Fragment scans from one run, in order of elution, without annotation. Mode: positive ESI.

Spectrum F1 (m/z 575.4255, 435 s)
# mz|norm. int.
132.9879|69
158.9617|75
192.1407|71
249.1864|71
285.9871|66
295.1189|74
303.1455|92
340.8843|57
349.1992|69
353.2635|58
376.8738|71
392.8568|62
402.2969|68
415.2122|77
419.4525|68
424.8417|34
425.2725|42
444.8391|78
449.7720|100
464.8285|52
469.1550|58
478.8386|52
508.7838|40
510.8823|75
531.2834|48
536.7885|66
549.3472|78

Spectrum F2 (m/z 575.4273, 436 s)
# mz|norm. int.
135.0962|100
151.0754|68
157.0430|57
181.0826|73
200.9512|65
226.9486|51
237.0604|68
237.9284|57
250.0416|69
254.1493|97
256.1202|59
267.1318|73
274.1609|57
279.1260|49
288.9328|75
290.1586|60
298.9328|69
321.0817|49
322.1096|64
344.8716|88
363.2491|67
374.2319|49
391.2175|59
405.1519|77
423.1779|61
468.3061|71
481.8306|61
573.3679|63

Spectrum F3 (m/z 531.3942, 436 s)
# mz|norm. int.
161.0334|77
166.0265|51
189.0851|56
259.1132|92
269.8448|39
290.1451|69
296.8788|51
302.2452|48
321.1245|62
324.8908|39
334.8849|69
340.2012|56
345.1192|35
352.2131|61
367.2007|56
392.1865|54
401.8300|76
410.1948|58
415.1229|42
425.2807|63
431.2855|42
432.0629|73
458.8409|100
464.3180|44
473.3672|44
474.2639|52
528.2968|89
529.4135|68

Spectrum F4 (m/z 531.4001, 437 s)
# mz|norm. int.
134.9967|45
169.0118|46
185.0163|67
194.9370|52
195.0592|57
201.0724|38
205.0854|45
206.9908|61
214.9775|60
243.9302|74
271.1278|88
303.2008|55
307.8412|40
314.2607|55
324.9015|59
333.2335|35
353.2184|50
367.2028|35
376.8466|40
386.8721|44
388.8278|67
407.2496|46
433.4787|100
443.3459|49
445.3470|45
459.3482|52
463.3364|48
529.2739|54

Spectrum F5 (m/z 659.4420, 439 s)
# mz|norm. int.
329.2060|21
353.2111|100
354.2133|32
355.2133|5

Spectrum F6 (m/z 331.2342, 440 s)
# mz|norm. int.
91.0556|15
95.0881|23
105.0713|29
107.0502|100
107.0794|16
108.0805|23
111.1160|16
115.0575|17
118.0710|15
119.0874|53
120.0920|16
121.0655|16
123.0772|15
124.0506|15
128.0630|21
129.0684|30
131.0885|22
133.0707|28
133.1001|27
143.0826|16
145.1026|15
146.1050|32
147.1161|17
148.0853|18
157.0948|18
161.0955|27
163.1086|25
173.1298|16

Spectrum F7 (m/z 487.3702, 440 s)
# mz|norm. int.
90.9779|12
132.9834|10
152.8911|13
172.9884|16
177.0005|13
220.9360|10
221.1165|15
235.0640|10
237.0790|13
255.0959|9
255.1213|13
267.1613|12
286.1321|12
301.0703|9
333.2120|11
334.8852|12
341.8553|11
353.2114|11
367.1957|100
368.2006|42
369.2128|21
379.8897|13
383.3965|16
385.2052|11
395.1720|17
403.2818|13
404.2795|11
449.2281|9

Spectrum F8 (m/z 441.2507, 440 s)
# mz|norm. int.
220.9419|82
226.9458|66
241.9205|57
255.0895|58
261.1291|68
265.0641|69
305.9310|100
316.1231|74
318.8535|66
320.2018|91
321.2532|43
329.0871|71
329.2207|48
335.1220|43
337.2032|78
341.2484|65
346.8742|66
355.2152|77
358.6781|43
361.2078|71
361.9647|46
366.1530|68
366.9493|49
367.1743|72
368.2046|91
376.0168|86
388.1653|57
439.2368|54

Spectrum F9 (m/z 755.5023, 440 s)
# mz|norm. int.
296.2964|5
353.2107|100
354.2123|29
403.2844|8
421.3055|6
425.2649|10

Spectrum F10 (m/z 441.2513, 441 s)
# mz|norm. int.
143.9933|72
159.0119|72
181.0794|90
220.9300|51
221.0483|79
221.1134|72
235.8273|82
239.1456|68
243.0764|97
253.1352|65
300.8802|62
311.1499|56
323.2322|69
323.3145|49
331.2639|66
337.1724|87
337.2163|69
339.2220|66
350.0280|75
357.1493|53
365.1482|63
371.2466|81
378.1422|63
380.1572|69
382.0570|100
382.1854|82
405.3044|85
439.2116|60

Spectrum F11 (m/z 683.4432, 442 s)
# mz|norm. int.
123.0374|13
165.0484|15
265.9590|13
270.9806|13
277.1778|11
283.2609|12
303.1871|15
324.9160|12
353.2088|100
354.2106|45
355.2206|24
356.1684|11
357.1907|16
365.8863|12
385.2379|16
385.2925|19
422.3024|16
425.2439|22
426.2623|14
454.8130|12
491.8821|17
531.9398|12
547.7812|21
571.2180|14
594.8350|16
601.3275|15
610.8273|15
683.4476|22

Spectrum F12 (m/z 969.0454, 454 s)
# mz|norm. int.
153.0510|8
237.1525|7
268.9664|9
335.1402|10
335.2609|23
335.3005|10
336.1209|7
336.2085|7
336.2613|13
337.1034|16
337.1433|8
337.2040|12
337.2722|7
338.2295|8
339.1121|9
339.1817|10
339.2844|7
341.0903|7
341.1602|8
545.9524|11
653.3417|100
653.8501|28
654.3490|49
654.8481|8
669.3232|8
737.2917|9
861.3759|11
889.8062|9

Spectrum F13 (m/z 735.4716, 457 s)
# mz|norm. int.
330.2143|7
330.9380|9
347.2559|11
355.2263|10
356.2278|10
364.1753|12
371.1929|9
377.1714|15
377.2642|9
378.3362|28
379.2222|100
379.8236|10
380.2300|45
381.2232|13
403.2955|17
404.2926|16
426.3157|8
446.8184|11
502.8445|10
559.0311|9
600.8151|8
619.8663|10
624.2044|8
626.8076|9
679.6703|9
732.4899|12
733.5460|9
733.6107|8

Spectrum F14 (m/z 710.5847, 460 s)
# mz|norm. int.
197.0769|10
200.9541|9
226.9487|10
253.1954|9
264.9149|10
282.1133|12
333.2733|8
336.2267|9
337.1834|12
353.2093|10
355.2250|100
356.1909|14
356.2292|24
357.2400|9
372.9204|9
378.3372|41
379.2222|28
379.3495|9
380.2267|9
380.3358|9
381.1435|9
381.2406|9
425.8803|9
440.8983|9
477.1723|9
519.7778|8
547.7626|10
572.8077|9

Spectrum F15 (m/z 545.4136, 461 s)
# mz|norm. int.
135.0014|62
146.9818|70
158.9693|67
177.1593|34
291.1698|72
292.8975|44
296.9269|69
304.9813|66
330.1637|93
349.1870|66
355.2226|31
356.6989|41
375.2414|72
395.4844|62
415.9628|100
496.3634|61
499.2540|98
529.3862|54
533.8555|48
543.3003|61

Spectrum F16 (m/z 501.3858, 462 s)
# mz|norm. int.
123.1146|13
131.0329|11
158.9642|11
189.0526|11
215.0505|14
252.8597|12
254.9400|17
269.1523|14
292.9076|9
297.0057|14
298.8847|10
308.8757|11
319.1838|12
325.2173|12
339.2035|9
346.8739|14
347.2595|11
384.2228|12
403.1795|14
404.8756|11
407.8885|10
454.7916|10
458.1634|9
464.7599|17
484.3283|14
487.4868|12
499.5118|11
501.3784|100

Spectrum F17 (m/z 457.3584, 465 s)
# mz|norm. int.
187.0248|74
191.1405|74
194.9341|59
199.0878|52
209.0746|74
215.1758|59
222.1561|71
224.9113|50
253.0684|77
265.1284|71
289.2168|100
292.9006|74
295.2025|50
313.2048|67
327.1256|94
327.2263|67
331.2237|64
382.8622|74
382.8934|39
387.2517|44
401.2634|42
421.2597|65
439.3279|65
450.5148|41
455.1775|70

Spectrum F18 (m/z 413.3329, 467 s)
# mz|norm. int.
113.0945|100
151.1512|65
170.9995|64
210.8338|33
210.9638|24
217.1070|83
248.9413|56
295.2006|70
310.9182|50
313.1977|41
321.2029|68
324.2992|76
331.2131|89
332.2207|45
344.1918|50
352.8633|86
367.1930|68
370.8823|48
391.2608|47
411.1546|47
411.2313|58
411.3201|67

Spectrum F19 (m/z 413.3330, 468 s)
# mz|norm. int.
105.0013|12
111.1180|22
136.9181|36
165.0305|36
176.9951|26
183.1128|32
186.1007|19
208.9338|24
216.8872|29
217.1129|35
237.0850|40
255.1211|48
265.0865|23
287.1089|34
297.2836|40
299.1703|29
301.1322|19
313.2033|40
331.2131|36
352.1683|30
353.3046|26
363.0746|26
367.1993|100
368.1929|36
373.3086|19
377.2254|27
382.2865|28
385.2143|24

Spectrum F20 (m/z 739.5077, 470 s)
# mz|norm. int.
251.1033|8
264.9279|7
270.9871|5
293.1768|7
305.9169|6
312.0493|5
318.0827|5
330.9127|11
333.1635|7
340.8844|6
353.1962|8
355.1963|6
376.3100|4
377.3144|7
378.3434|5
381.2399|100
381.9549|5
382.2424|28
383.2405|9
384.6678|5
413.2802|7
429.2835|7
433.0771|6
460.8340|7
636.7267|5
654.3427|6
737.4806|5

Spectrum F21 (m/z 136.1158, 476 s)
# mz|norm. int.
94.0751|15
94.9321|4
103.0567|13
106.0653|11
106.0869|14
107.0731|13
108.0804|16
120.0808|53
121.0894|100
121.1112|11
122.0919|28
134.0958|14

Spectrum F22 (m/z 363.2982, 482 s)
# mz|norm. int.
109.0669|4
123.0808|22
133.1046|7
135.0801|4
135.1194|5
137.0961|6
145.1046|4
179.1447|100
180.1462|17
193.1638|4
275.1948|5
307.2303|4

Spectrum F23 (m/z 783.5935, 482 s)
# mz|norm. int.
184.0658|4
385.2733|21
386.2696|7
403.2828|100
404.2856|38
405.2859|6
407.2865|4

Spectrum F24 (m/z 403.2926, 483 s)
# mz|norm. int.
152.0408|7
171.1375|13
179.1375|12
189.0855|10
226.1699|14
236.9687|11
250.1519|8
270.9283|9
303.2704|8
305.1274|9
308.2362|12
323.2287|13
333.2701|9
363.2847|27
364.2970|10
368.7623|5
373.1473|12
375.1991|7
383.1549|6
384.8006|11
385.2692|100
386.1995|6
386.2721|52
387.2794|9
388.7772|6

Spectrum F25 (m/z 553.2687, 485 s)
# mz|norm. int.
135.0039|34
209.0723|55
211.1493|45
216.9316|58
225.1120|32
232.9241|46
251.1321|52
338.1970|46
343.1890|63
344.1888|52
347.9132|41
353.2828|35
354.0688|41
367.1671|32
371.1629|48
372.9594|46
376.9402|36
386.3173|41
395.4771|64
403.2922|43
419.1860|100
420.1791|43
420.2159|57
452.8169|36
531.3808|63
550.6458|62
550.7252|41
551.3672|75

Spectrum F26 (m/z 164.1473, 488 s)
# mz|norm. int.
105.0687|17
117.0697|30
134.0983|100
135.0292|17
135.1039|75
135.1379|5
148.1133|18
149.1152|6
156.9634|13

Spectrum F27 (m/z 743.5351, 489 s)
# mz|norm. int.
211.0940|5
226.9540|5
288.9194|5
383.2560|100
384.2597|33
385.2559|10
386.2620|5
388.8713|5
404.9142|5
449.7891|4
542.7995|5

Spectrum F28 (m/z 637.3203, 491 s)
# mz|norm. int.
104.0247|6
189.1620|6
226.9514|10
227.0476|4
239.0450|5
251.1127|6
279.1593|4
283.1101|4
292.9072|5
299.9109|7
337.0229|10
338.0264|9
351.1718|6
385.8278|6
393.0859|9
394.0726|4
413.0535|4
525.1766|42
526.1851|18
527.1767|4
568.4529|5
581.2429|100
582.2444|31
583.2481|8
584.2527|5
584.3246|5
612.8798|4
635.7878|5

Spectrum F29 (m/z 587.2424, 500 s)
# mz|norm. int.
123.0860|67
165.0229|66
225.0758|51
284.1895|58
312.1934|71
321.2531|45
357.0892|46
362.3092|61
380.2543|54
417.8930|70
480.8397|52
483.2260|85
484.2190|62
495.1581|46
500.2150|72
509.2130|44
511.2182|85
512.2297|47
513.2287|62
519.2879|44
527.2125|47
528.2158|50
529.1207|74
543.2072|49
543.2413|85
544.2399|100
583.8699|66
585.2874|46

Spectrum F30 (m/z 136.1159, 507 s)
# mz|norm. int.
91.0539|10
94.0636|9
103.0548|10
106.0651|13
107.0691|9
120.0840|11
121.0886|100
121.1091|8
122.0571|9
122.0945|21
134.0978|22
136.1132|20

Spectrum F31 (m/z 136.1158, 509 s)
# mz|norm. int.
93.0675|13
105.0646|12
106.0653|38
107.0691|9
108.0870|17
118.0652|31
119.0613|13
120.0821|63
121.0886|100
121.1129|9
122.0949|28
122.9448|4
132.8618|9
134.1015|17
136.1151|25

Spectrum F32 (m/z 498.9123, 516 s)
# mz|norm. int.
133.1006|18
135.1171|12
158.9637|49
226.9537|100
236.1362|16
294.9385|27
315.1575|12
321.0643|14
333.2376|16
341.1934|13
348.1524|17
361.1678|18
369.1945|22
385.2303|12
390.7694|18
391.1432|25
414.7666|18
431.1744|12
439.1198|14
445.3350|17
450.3256|15
456.1257|13
457.1166|17
483.2914|15
495.8275|16
496.3220|17
496.8339|14
497.2509|15

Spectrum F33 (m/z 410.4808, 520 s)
# mz|norm. int.
95.0814|77
107.9686|55
121.9756|100
150.1228|85
163.0321|95
172.9908|59
186.2162|73
187.0656|75
200.0605|48
214.2485|96
220.1111|53
243.2840|79
244.9195|59
251.0841|44
315.1820|68
371.1504|70
391.2054|49

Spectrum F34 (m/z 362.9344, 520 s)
# mz|norm. int.
90.9759|46
109.0612|47
119.0872|44
150.0253|44
158.9645|100
167.0357|40
169.0816|49
180.1436|41
194.9285|41
219.0937|42
226.9546|34
227.9569|43
232.0677|39
249.1485|44
250.1201|33
251.1125|32
261.0418|48
261.1133|37
262.2200|32
263.1554|34
279.0926|39
287.1357|36
300.8971|37
303.1452|39
305.2243|52
320.2155|50
323.2390|59
361.2419|79

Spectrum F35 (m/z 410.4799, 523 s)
# mz|norm. int.
145.1014|72
162.9436|73
181.2276|27
184.8947|68
186.2178|100
187.2268|71
207.1430|33
214.2578|55
216.0356|45
219.1061|44
255.1598|77
276.9597|51
279.0834|55
280.9050|28
301.1328|55
381.9255|32
407.7045|28

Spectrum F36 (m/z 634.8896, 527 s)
# mz|norm. int.
90.9817|11
158.9646|15
160.9681|14
173.0774|11
226.9527|100
227.9579|14
232.9390|12
278.1463|11
280.8913|8
281.1348|10
289.1529|10
294.9402|11
295.9471|15
301.2119|11
304.0785|13
343.8932|11
347.8608|11
353.2750|7
362.9308|13
381.2913|12
395.1483|9
413.8591|17
572.7604|7
598.4032|14
598.8901|10
599.3973|13
616.5119|12
632.3306|10

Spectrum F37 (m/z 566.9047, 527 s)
# mz|norm. int.
158.9643|76
163.8363|10
181.0747|8
212.0986|18
213.1462|13
219.1765|16
224.9057|8
226.9517|100
253.1543|18
263.1817|14
277.1780|15
278.1828|13
295.1533|12
310.1329|12
337.2238|17
353.1029|17
366.8769|9
385.8554|22
396.2250|10
403.2878|7
467.1573|12
491.2029|8
543.6949|7
549.2170|5
564.1390|11
564.4084|9
565.2740|8
565.3828|5

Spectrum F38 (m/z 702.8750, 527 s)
# mz|norm. int.
158.9698|14
184.0752|20
226.9528|64
242.9307|26
257.2395|20
270.9971|18
320.8538|21
331.2351|22
359.1758|28
362.8664|26
362.9299|61
366.0159|12
373.4165|10
377.0866|11
398.8876|16
410.9210|11
411.4860|12
419.2002|16
428.4801|10
430.9185|100
431.9185|14
461.3514|16
484.8763|14
498.8905|29
499.9037|19
598.9145|18
626.7681|14
636.5112|21

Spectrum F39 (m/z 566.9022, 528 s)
# mz|norm. int.
143.8577|10
158.9648|22
183.0647|13
226.9534|100
227.9575|9
230.9328|12
235.1404|13
271.1218|14
286.3175|14
287.2544|12
291.1566|9
294.9416|10
308.9287|7
356.8452|9
357.1461|9
377.1255|9
378.3439|11
390.8601|9
393.2204|12
412.3264|12
424.1454|7
430.8359|12
433.1605|10
433.2765|9
503.8274|8
505.8396|8
534.1505|9
565.3407|11

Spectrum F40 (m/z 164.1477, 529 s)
# mz|norm. int.
105.0729|16
106.0646|14
107.0713|15
120.0796|16
121.0807|11
122.0902|17
134.0968|84
135.1051|100
136.1068|28
137.1000|16
146.0955|17
148.1126|17
149.1222|43
162.1266|15
164.1448|21

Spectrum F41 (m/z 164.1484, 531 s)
# mz|norm. int.
91.0632|13
118.0643|11
119.0698|10
120.0818|6
121.0848|11
131.0739|9
133.0765|14
134.0963|48
134.1148|10
135.1035|100
136.1057|15
146.0806|9
146.0980|11
148.1101|10
149.1232|27
151.0949|12

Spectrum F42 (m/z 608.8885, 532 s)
# mz|norm. int.
158.9691|16
190.9205|7
197.0739|15
200.9541|100
226.9493|25
237.1155|6
265.7607|5
270.9705|9
277.1842|15
279.1691|19
284.0550|11
305.8610|12
329.1264|12
336.9275|16
337.1758|15
338.2364|17
399.2289|9
425.2722|9
498.8356|12
551.8218|10
606.4228|12
606.6433|6
607.3494|14

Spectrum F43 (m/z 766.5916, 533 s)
# mz|norm. int.
135.0035|6
158.9606|15
161.2076|11
174.9516|9
184.0741|100
184.1131|7
185.0703|14
200.9482|13
226.9512|26
229.0128|11
285.0218|10
294.9291|8
296.9471|9
357.8898|11
362.9226|7
393.1996|7
406.3342|11
429.8604|8
430.9147|12
540.8809|9
549.8552|14
556.8398|9
582.8867|7
591.8044|8
607.0304|9
687.8240|9
763.5228|12
764.5569|7

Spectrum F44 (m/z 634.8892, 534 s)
# mz|norm. int.
158.9657|28
162.9409|13
193.1575|13
200.9542|10
226.9531|100
227.9547|20
229.0132|11
229.1970|5
278.7275|8
279.1164|9
279.1763|17
289.2072|12
294.9390|17
296.0567|5
305.1797|16
310.2802|12
310.9185|8
352.2061|9
358.1244|16
362.9293|17
363.8298|19
430.9136|14
434.8851|14
519.2112|13
550.1831|9
575.2972|12
632.4510|13
633.1418|8

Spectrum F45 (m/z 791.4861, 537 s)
# mz|norm. int.
95.0836|45
146.1075|37
171.9692|60
226.9517|100
244.9170|62
270.9743|54
280.9015|38
311.9292|47
357.8496|37
362.9306|38
378.8899|57
391.2299|40
437.1916|42
447.9140|37
459.1955|37
465.1982|41
465.3270|43
487.0834|39
515.2629|51
517.2771|39
545.8459|37
588.4604|44
601.4892|37
633.8333|46
788.2251|51
788.5405|46
788.5975|43
789.5793|48

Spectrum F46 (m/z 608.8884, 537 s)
# mz|norm. int.
123.1126|12
147.1220|11
149.0522|13
171.1221|15
175.1495|12
178.1702|11
198.1150|12
200.9523|100
201.9486|16
202.9510|11
220.2120|11
226.9595|22
227.9574|14
229.2031|11
241.1978|19
255.0579|11
255.1692|11
263.2271|11
265.9657|14
280.1315|13
282.2439|15
320.8718|11
404.9283|11
435.3211|13
471.3437|11
576.8925|12
606.2525|11
606.4142|14

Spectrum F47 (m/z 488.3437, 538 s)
# mz|norm. int.
129.9894|53
157.1428|58
190.1186|80
200.9550|56
216.9161|49
218.9319|38
226.9527|55
239.1241|90
297.1258|45
308.9003|70
324.2957|72
330.1420|74
331.1299|54
352.9045|73
354.2742|49
378.9398|54
406.7921|44
427.2243|55
429.1804|49
429.3453|49
429.3855|85
440.3259|58
471.2696|63
485.2661|53
485.3582|41
486.2881|62
486.3979|51
486.5005|100

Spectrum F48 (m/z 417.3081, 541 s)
# mz|norm. int.
111.1223|12
124.9499|9
177.1382|12
179.1420|14
195.9248|9
196.8786|11
229.1095|14
283.2710|10
307.2586|17
363.2852|20
374.3592|9
381.2795|5
385.2728|100
386.2779|46
387.2600|7
387.2891|32
388.3025|12
388.9105|13
389.0244|5
415.2812|16

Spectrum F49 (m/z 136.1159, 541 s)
# mz|norm. int.
89.0407|6
94.0616|6
95.0677|8
104.0594|7
106.0673|11
107.0726|9
118.0678|15
119.0711|5
120.0800|21
121.0890|100
122.0925|13
123.0948|9
125.0789|7
134.0979|16
136.1123|35

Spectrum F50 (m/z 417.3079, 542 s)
# mz|norm. int.
107.0856|8
137.0976|14
147.1220|15
180.1547|10
226.1102|7
233.0850|11
236.9566|10
259.2064|11
263.1850|10
307.2327|8
308.2294|14
324.1061|6
345.2380|13
358.1734|9
361.8286|6
363.1585|5
363.2880|14
364.2951|8
365.3007|6
384.8204|9
385.0429|11
385.2714|100
385.4179|14
386.2760|37
387.2786|9
388.2949|5
402.3134|10
417.3030|64

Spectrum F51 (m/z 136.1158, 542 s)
# mz|norm. int.
93.0692|8
94.0664|16
106.0657|38
107.0710|7
115.0480|7
118.0646|13
119.0766|6
120.0814|55
121.0887|100
121.1245|7
122.0928|8
132.0798|9
134.0971|39
136.1118|9

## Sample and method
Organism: Acropora yongei
Instrument: maXis
Sample: material: coral tissue extract; method: C18 UPLC, positive ESI, maXis Q-TOF; extract: 70% methanol
Project: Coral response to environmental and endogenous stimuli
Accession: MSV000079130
